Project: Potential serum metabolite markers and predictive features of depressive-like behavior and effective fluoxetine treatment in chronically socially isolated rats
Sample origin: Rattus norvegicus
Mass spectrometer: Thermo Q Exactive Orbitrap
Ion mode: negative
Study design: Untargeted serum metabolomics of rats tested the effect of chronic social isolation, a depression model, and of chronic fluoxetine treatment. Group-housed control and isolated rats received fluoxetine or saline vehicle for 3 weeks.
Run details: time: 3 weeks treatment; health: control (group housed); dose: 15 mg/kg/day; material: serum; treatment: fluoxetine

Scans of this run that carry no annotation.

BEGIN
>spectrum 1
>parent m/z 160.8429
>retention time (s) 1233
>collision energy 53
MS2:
52.8940  89
59.0136  212
73.0298  118
86.0203  122
112.0478  121
148.8994  123
160.8430  999
END

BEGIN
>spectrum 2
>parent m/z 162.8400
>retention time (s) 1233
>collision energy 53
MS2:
59.9021  123
115.0070  157
147.8853  154
162.8402  999
END

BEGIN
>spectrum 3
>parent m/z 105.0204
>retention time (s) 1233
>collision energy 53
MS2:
74.0630  780
85.7042  630
91.9772  999
END

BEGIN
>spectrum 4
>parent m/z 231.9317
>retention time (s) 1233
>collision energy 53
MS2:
51.4618  750
54.9951  804
58.2735  999
96.6847  856
101.8168  896
207.3830  961
208.9614  933
END

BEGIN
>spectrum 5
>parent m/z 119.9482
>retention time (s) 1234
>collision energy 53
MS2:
55.3610  186
57.1988  168
58.1589  183
61.9883  999
69.4207  185
73.2150  184
78.1120  217
78.1629  183
103.5048  210
112.6008  206
END

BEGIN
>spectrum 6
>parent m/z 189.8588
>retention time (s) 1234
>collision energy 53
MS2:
61.9883  759
64.3712  798
67.8568  946
82.2786  999
94.6850  923
101.1805  960
END

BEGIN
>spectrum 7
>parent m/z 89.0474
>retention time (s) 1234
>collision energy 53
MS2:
71.0140  999
87.0094  662
END

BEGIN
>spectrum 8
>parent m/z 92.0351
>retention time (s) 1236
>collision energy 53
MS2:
77.3463  28
77.6156  31
92.0350  999
END

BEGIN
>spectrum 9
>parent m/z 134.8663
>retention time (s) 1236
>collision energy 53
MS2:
54.9492  87
90.8598  71
134.8668  999
END

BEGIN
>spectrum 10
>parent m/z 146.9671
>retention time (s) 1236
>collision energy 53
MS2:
61.9883  999
87.9257  77
89.0250  60
90.9723  83
102.9501  82
118.9676  118
126.8651  40
END

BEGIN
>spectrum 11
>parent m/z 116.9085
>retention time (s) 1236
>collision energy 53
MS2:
89.0047  258
97.1290  310
99.9269  999
END

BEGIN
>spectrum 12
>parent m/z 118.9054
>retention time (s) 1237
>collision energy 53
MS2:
51.2019  667
63.6110  697
65.2331  814
70.1569  929
72.3836  771
107.8521  939
108.2485  999
108.8210  916
113.4341  888
END

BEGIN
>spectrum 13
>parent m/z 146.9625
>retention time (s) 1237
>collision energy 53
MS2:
52.9324  50
61.9884  999
87.9257  53
89.0250  67
90.9722  80
91.1109  55
102.9499  87
117.0152  57
118.9677  89
END

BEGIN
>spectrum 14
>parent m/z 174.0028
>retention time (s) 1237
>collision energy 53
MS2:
57.8385  56
61.9882  999
63.5514  61
66.1083  64
77.7010  65
78.4858  61
92.8920  65
99.0050  61
END

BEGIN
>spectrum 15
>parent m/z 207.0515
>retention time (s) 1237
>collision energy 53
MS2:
54.4852  841
70.1968  873
83.8556  999
94.6723  929
201.8079  937
END

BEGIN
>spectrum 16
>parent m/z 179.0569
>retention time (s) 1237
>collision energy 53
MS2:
55.4171  835
58.5525  744
68.3568  725
90.3489  815
105.1807  881
122.8956  923
138.1706  815
174.7831  999
176.3260  861
END

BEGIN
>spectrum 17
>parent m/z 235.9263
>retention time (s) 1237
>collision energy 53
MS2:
90.0669  959
101.0094  910
204.9077  923
209.7922  959
216.2602  999
END

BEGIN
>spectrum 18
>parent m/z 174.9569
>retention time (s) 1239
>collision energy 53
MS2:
56.0464  24
59.0060  27
69.9736  27
90.9722  432
118.9677  999
146.9625  967
174.9574  90
END

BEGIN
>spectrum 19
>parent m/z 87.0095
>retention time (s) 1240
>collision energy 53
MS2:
87.0095  999
87.2402  271
END

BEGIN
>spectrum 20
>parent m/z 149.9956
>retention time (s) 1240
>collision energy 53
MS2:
52.0789  751
54.1249  711
88.1929  934
102.7692  862
104.1268  842
104.3400  764
114.8202  881
115.4615  815
117.4549  956
126.3258  945
128.1775  999
END

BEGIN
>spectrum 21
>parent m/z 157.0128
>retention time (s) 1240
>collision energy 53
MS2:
51.8281  194
59.5128  233
67.1539  218
89.0251  999
91.9738  284
94.7335  210
119.2592  233
148.6934  246
END

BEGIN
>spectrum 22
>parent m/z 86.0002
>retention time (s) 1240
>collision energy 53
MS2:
51.2165  349
56.5879  345
75.2763  415
79.3523  454
86.0002  999
END

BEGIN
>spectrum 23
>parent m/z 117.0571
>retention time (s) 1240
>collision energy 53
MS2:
72.0314  525
73.0296  759
99.9270  999
111.9716  564
117.0568  737
END

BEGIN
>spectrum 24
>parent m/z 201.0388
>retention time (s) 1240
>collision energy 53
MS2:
54.0038  240
62.0666  218
89.0252  999
157.0971  284
189.1146  261
198.8346  264
201.0376  277
END

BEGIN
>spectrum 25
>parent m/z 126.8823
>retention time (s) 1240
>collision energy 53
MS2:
52.2061  176
55.5347  207
58.8195  235
62.7334  198
77.1852  191
77.4236  202
82.9465  999
116.4256  244
END

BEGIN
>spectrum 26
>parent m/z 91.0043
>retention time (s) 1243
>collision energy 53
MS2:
58.0661  781
86.0649  999
86.9973  874
END

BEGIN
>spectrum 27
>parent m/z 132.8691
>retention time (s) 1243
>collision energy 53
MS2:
67.4712  77
67.8387  65
77.9974  63
123.0490  66
129.4728  66
132.8693  999
END

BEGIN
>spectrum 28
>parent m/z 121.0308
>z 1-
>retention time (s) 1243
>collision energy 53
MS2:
56.7380  379
61.9882  999
78.9507  505
94.0306  858
94.2617  506
97.1588  468
END

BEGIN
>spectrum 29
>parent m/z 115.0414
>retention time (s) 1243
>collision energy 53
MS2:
53.1389  999
END

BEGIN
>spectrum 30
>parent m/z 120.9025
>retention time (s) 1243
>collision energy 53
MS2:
57.1095  766
58.1379  789
67.2051  790
78.9095  885
79.7343  823
83.5532  926
90.6297  999
108.0224  883
END

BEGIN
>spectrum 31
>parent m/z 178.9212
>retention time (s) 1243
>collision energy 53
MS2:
58.4084  717
65.3351  845
73.1571  915
79.8166  999
END

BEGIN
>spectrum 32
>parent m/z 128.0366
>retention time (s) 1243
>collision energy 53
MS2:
65.8573  538
67.1769  488
99.0475  999
128.0368  792
END

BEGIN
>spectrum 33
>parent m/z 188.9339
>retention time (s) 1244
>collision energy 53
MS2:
52.1207  645
54.0334  659
55.4808  658
57.3828  844
62.7069  696
100.7131  977
150.7951  999
END

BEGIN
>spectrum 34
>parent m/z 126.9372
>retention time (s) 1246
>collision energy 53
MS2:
72.9199  247
78.9535  243
82.9466  999
END

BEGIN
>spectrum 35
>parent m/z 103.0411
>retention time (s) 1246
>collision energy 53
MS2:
57.0343  481
59.0137  999
73.0296  362
76.8819  228
103.0414  411
END

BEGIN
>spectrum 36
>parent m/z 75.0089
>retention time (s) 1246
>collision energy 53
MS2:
50.0363  58
52.2902  63
56.4735  74
58.6804  65
63.9109  65
75.0090  999
END

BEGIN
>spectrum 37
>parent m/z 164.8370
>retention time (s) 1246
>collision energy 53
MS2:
86.0622  511
130.0957  451
136.1382  568
164.8371  999
END

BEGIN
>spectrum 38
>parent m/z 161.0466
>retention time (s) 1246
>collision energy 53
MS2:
59.0136  774
65.9303  547
73.0297  999
91.9768  595
92.0637  604
123.9484  637
END

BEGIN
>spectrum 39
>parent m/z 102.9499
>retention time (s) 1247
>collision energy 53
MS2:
57.0344  818
59.0137  999
69.9410  291
73.0294  379
91.9743  346
END

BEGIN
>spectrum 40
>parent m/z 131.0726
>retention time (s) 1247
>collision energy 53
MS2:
78.0931  433
85.0663  922
121.8702  461
131.0731  999
END

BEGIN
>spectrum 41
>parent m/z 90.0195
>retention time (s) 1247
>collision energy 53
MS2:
52.5927  805
55.3854  948
63.6817  762
77.6091  999
END

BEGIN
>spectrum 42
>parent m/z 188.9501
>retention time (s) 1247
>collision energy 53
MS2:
52.6201  610
58.5007  573
62.0199  631
62.1829  637
70.6999  754
72.7424  689
73.1809  785
80.1368  925
100.3104  858
108.1936  857
109.3212  763
144.9605  999
153.8514  758
END

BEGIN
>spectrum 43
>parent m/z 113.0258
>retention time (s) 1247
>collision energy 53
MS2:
57.9265  38
68.9958  999
77.4892  33
82.5458  35
99.3049  42
END

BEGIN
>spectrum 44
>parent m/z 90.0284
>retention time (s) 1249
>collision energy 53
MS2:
52.0473  40
56.0058  39
81.8901  44
90.0285  999
END

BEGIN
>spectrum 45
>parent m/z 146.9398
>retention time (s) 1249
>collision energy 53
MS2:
58.9587  41
61.9883  999
69.9104  32
76.9797  34
80.8701  33
87.9260  69
89.0253  56
116.9776  38
118.9678  69
END

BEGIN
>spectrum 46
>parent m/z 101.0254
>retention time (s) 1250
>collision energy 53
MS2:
81.0278  999
END

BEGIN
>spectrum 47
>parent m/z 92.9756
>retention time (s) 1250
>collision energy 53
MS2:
51.2489  676
57.5487  719
64.4663  816
65.0146  999
76.0833  827
87.0102  819
END

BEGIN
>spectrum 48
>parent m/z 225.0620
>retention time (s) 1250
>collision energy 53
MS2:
52.4696  702
52.6980  719
55.3751  649
57.2504  727
98.9227  745
150.4860  999
169.0934  746
204.1536  866
217.6274  859
END

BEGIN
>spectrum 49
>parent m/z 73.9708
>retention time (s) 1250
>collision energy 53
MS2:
54.8227  999
END

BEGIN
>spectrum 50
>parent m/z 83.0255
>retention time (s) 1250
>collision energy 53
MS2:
83.0256  999
END

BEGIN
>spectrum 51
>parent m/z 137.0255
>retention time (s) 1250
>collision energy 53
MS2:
56.9514  206
71.9913  253
93.0355  999
END

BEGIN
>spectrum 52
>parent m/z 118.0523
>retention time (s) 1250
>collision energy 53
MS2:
54.8613  876
62.7362  901
69.7500  999
77.0454  918
111.3949  880
END

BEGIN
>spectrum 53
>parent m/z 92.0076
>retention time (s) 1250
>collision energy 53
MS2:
60.5707  999
71.1337  951
END

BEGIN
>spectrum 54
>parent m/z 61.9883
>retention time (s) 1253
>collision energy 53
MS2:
61.9883  999
END

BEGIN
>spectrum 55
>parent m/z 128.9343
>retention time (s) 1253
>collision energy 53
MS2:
59.4652  337
67.0113  344
78.2886  362
84.9436  999
END

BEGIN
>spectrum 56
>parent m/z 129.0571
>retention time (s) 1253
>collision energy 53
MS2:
51.0486  320
63.1340  336
74.3496  329
84.9438  999
115.1542  407
END

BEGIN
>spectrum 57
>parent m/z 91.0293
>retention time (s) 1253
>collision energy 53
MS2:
59.5235  357
60.0679  313
77.5442  342
80.2239  375
91.0294  999
END

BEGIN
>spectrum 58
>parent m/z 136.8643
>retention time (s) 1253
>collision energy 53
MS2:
50.4480  189
58.1635  167
75.5596  163
80.7289  169
93.0353  863
136.8640  999
END

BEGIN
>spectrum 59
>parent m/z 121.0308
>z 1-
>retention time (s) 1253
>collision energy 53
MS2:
59.6952  102
85.7427  102
113.4582  109
121.0308  999
END

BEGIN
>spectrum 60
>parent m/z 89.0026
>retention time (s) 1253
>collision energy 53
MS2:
71.0139  999
87.0094  705
END

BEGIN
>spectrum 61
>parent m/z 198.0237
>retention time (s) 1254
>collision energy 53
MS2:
61.9881  737
63.9623  999
155.0193  635
198.0236  758
END

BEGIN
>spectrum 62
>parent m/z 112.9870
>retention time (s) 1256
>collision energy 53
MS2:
68.9958  999
85.9297  36
91.9742  55
112.9872  70
END

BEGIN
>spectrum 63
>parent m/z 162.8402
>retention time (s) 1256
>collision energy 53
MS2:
78.9616  88
79.5543  90
82.1442  102
91.9768  149
92.3784  109
112.4404  97
162.8400  999
END
